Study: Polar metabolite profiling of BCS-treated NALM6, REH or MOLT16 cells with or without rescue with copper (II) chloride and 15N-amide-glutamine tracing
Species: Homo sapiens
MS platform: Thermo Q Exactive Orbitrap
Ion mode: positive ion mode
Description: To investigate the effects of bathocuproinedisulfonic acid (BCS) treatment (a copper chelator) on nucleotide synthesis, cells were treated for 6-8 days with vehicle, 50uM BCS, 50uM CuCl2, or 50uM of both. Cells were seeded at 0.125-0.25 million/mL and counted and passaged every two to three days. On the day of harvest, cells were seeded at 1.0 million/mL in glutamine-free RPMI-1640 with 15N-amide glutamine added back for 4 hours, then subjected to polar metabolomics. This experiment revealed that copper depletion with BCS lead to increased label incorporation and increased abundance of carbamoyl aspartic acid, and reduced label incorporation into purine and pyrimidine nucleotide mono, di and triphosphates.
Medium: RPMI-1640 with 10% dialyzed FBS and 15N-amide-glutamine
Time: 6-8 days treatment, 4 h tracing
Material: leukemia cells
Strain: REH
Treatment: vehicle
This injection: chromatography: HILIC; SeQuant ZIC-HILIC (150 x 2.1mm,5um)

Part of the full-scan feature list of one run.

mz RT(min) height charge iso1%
787.599 7.95 6.6e4 - -
123.041 7.98 1.8e5 - -
91.050 7.98 1.2e5 - -
250.105 8.00 7.6e5 1 14
348.091 8.00 3.4e5 - -
296.071 8.00 1.4e5 - -
155.129 8.00 9.7e4 - -
370.073 8.03 2.2e5 - -
261.107 8.03 1.7e5 - -
179.112 8.03 1.1e5 - -
287.086 8.03 8.2e4 - -
335.107 8.03 8.2e4 - -
124.082 8.05 6.5e5 - -
124.051 8.05 3.6e5 - -
135.080 8.05 1.9e5 - -
124.072 8.05 9.7e4 - -
152.118 8.05 7.5e4 - -
192.125 8.05 7.0e4 - -
154.990 8.08 2.2e5 - -
169.978 8.10 1.4e5 - -
172.067 8.13 8.3e5 - -
104.071 8.13 5.0e5 - -
124.102 8.13 1.5e5 - -
109.076 8.13 8.2e4 - -
194.140 8.13 7.5e4 - -
76.039 8.13 6.9e4 - -
124.083 8.15 7.6e5 - -
99.055 8.15 7.3e5 - -
139.074 8.15 6.9e5 - -
114.066 8.15 3.9e5 - -
124.125 8.15 2.6e5 - -
126.094 8.15 2.1e5 - -
307.039 8.15 1.5e5 - -
116.082 8.15 9.9e4 - -
148.087 8.15 9.5e4 - -
168.096 8.15 9.2e4 - -
194.104 8.15 8.1e4 - -
169.145 8.15 6.9e4 - -
393.289 8.15 6.7e4 - -
123.079 8.18 6.1e5 - -
810.129 8.18 3.4e5 - -
203.057 8.18 3.3e5 - -
384.091 8.18 2.8e5 - -
247.128 8.18 1.3e5 - -
812.124 8.18 1.2e5 - -
197.123 8.18 1.1e5 - -
209.003 8.18 1.1e5 - -
101.035 8.18 8.4e4 - -
100.051 8.18 8.3e4 - -
120.045 8.18 8.0e4 - -
136.051 8.18 7.7e4 - -
187.072 8.20 7.5e5 - -
123.056 8.20 6.9e5 - -
149.027 8.20 6.2e5 - -
214.071 8.20 5.6e5 - -
149.035 8.20 4.4e5 - -
230.065 8.20 4.0e5 - -
344.089 8.20 3.8e5 - -
186.076 8.20 3.5e5 - -
204.064 8.20 2.9e5 - -
375.082 8.20 2.8e5 - -
109.040 8.20 2.2e5 - -
140.071 8.20 2.1e5 - -
186.053 8.20 1.6e5 - -
288.083 8.20 1.2e5 - -
221.065 8.20 1.1e5 - -
158.081 8.20 7.3e4 - -
322.112 8.20 6.6e4 - -
109.063 8.25 8.5e4 - -
111.067 8.28 5.4e5 - -
73.076 8.28 1.7e5 - -
356.098 8.28 1.1e5 - -
124.123 8.30 3.4e5 - -
342.047 8.30 1.6e5 - -
326.088 8.32 8.7e5 1 9
180.087 8.32 6.2e5 - -
122.081 8.32 4.7e5 - -
88.039 8.32 2.7e5 - -
290.099 8.32 2.5e5 - -
347.087 8.32 2.0e5 - -
90.091 8.32 1.3e5 - -
104.034 8.32 8.7e4 - -
355.086 8.32 8.5e4 - -
145.061 8.32 8.0e4 - -
184.007 8.32 7.2e4 - -
235.092 8.35 6.4e5 - -
143.045 8.35 4.2e5 - -
89.035 8.35 3.0e5 - -
177.088 8.35 2.5e5 - -
297.096 8.35 2.2e5 - -
325.091 8.35 1.9e5 - -
328.103 8.35 1.5e5 - -
102.128 8.35 1.2e5 - -
99.055 8.37 7.5e5 - -
303.048 8.37 6.9e5 1 16
331.043 8.37 4.3e5 - -
72.068 8.37 3.7e5 - -
135.081 8.37 2.1e5 - -
302.052 8.37 1.9e5 - -
300.993 8.37 1.8e5 - -
